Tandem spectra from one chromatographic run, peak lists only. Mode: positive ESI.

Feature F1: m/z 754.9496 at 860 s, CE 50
199.3161: 753, 228.4185: 930, 244.2189: 999

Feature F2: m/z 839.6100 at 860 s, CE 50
91.0139: 377, 94.1258: 350, 110.0717: 999, 111.9500: 336, 207.2619: 393, 284.1218: 359, 676.8308: 384, 788.9940: 342

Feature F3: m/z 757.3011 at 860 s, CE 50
467.1882: 962, 654.3557: 847, 757.2981: 999

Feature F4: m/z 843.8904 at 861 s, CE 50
843.7996: 781, 1162.4965: 999, 1633.1456: 872, 3911.8171: 922

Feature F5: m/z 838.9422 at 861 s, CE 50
100.9026: 326, 110.0716: 999, 120.0807: 540, 143.1196: 336, 660.9860: 357

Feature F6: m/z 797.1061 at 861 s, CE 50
425.2177: 243, 466.2746: 283, 467.1900: 350, 553.3080: 282, 637.3374: 278, 638.3357: 253, 654.3602: 999, 749.4405: 339, 766.4030: 288, 767.4422: 607, 768.4500: 496, 797.1091: 344

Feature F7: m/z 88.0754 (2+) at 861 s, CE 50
43.0179: 208, 47.3973: 83, 70.0650: 432, 71.0491: 88, 88.0756: 999, 91.9762: 78

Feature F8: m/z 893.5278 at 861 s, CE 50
419.1435: 857, 448.6513: 754, 452.6360: 752, 476.4041: 925, 516.2231: 801, 528.4854: 845, 575.7842: 761, 675.7126: 945, 794.9909: 999, 809.2517: 851, 823.1727: 858, 829.7525: 985, 834.1126: 809, 847.4662: 754

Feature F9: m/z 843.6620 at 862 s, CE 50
570.3942: 999

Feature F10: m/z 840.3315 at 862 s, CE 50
519.7812: 999

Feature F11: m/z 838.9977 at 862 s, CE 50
95.0876: 316, 110.0712: 999, 120.0810: 477, 129.1021: 507, 239.7600: 332, 248.2459: 340, 567.0546: 331

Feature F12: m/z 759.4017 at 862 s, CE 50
512.0980: 999

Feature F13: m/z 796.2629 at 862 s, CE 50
403.1599: 999

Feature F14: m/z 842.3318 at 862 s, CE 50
400.9428: 885, 428.8672: 993, 450.1024: 843, 465.9043: 877, 477.3980: 806, 490.2556: 975, 523.6953: 805, 528.2795: 875, 575.2617: 866, 601.6613: 791, 627.6439: 854, 716.4142: 895, 809.2641: 999, 826.9944: 847

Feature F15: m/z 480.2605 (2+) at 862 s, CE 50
172.0049: 695, 228.4206: 999, 510.3767: 754

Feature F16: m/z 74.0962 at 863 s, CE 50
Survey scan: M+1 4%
46.0651: 109, 74.0964: 999

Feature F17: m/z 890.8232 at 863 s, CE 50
466.2775: 344, 546.2572: 342, 553.3124: 439, 654.3604: 832, 726.3882: 409, 749.4404: 546, 767.4470: 999, 768.4484: 464, 772.4243: 427, 772.9361: 403, 795.4168: 341, 820.5004: 329, 839.4421: 368, 866.4884: 604

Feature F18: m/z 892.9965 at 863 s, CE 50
582.6401: 495, 767.4399: 999, 828.1665: 564, 888.1277: 752

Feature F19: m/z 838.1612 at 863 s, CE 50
110.0712: 999, 215.8569: 532, 317.0898: 466, 344.9416: 491, 350.7331: 502

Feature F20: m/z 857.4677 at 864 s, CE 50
543.0818: 999

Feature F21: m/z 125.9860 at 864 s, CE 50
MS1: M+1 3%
45.0446: 457, 84.9595: 656, 108.0445: 999

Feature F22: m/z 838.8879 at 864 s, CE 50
110.0714: 999, 120.0806: 378, 684.6327: 333, 755.0296: 372

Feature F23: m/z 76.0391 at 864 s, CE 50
44.8441: 474, 45.8975: 500, 52.9145: 554, 56.1779: 485, 76.0397: 999

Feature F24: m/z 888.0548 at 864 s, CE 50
94.8864: 388, 110.0714: 999, 129.1024: 411, 172.8610: 372, 269.0021: 344, 301.3438: 417, 357.0397: 437, 436.4664: 473, 719.7906: 394

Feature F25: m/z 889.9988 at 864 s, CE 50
506.2498: 592, 514.2834: 699, 524.2460: 589, 527.0786: 607, 654.3550: 659, 767.4473: 999

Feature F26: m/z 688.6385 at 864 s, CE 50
84.0807: 664, 86.0963: 886, 110.0710: 999, 120.0810: 383, 147.8255: 393, 247.8109: 462, 596.6948: 441

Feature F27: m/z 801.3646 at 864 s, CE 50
84.0807: 952, 86.0966: 866, 99.5168: 522, 110.0714: 999

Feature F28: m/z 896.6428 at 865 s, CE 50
679.8973: 999, 862.4352: 784

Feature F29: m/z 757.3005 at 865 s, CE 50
440.1223: 671, 554.2985: 599, 738.2856: 700, 750.4496: 600, 754.1561: 999

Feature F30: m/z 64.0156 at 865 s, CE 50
44.2100: 923, 44.5304: 933, 58.3807: 999

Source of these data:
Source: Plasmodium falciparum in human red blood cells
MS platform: Thermo Orbitrap Exploris 240
Material: red blood cells
Strain: PfD7-GFP
Health: infected
Time: 8 h
Treatment: vehicle (DMSO)
Sample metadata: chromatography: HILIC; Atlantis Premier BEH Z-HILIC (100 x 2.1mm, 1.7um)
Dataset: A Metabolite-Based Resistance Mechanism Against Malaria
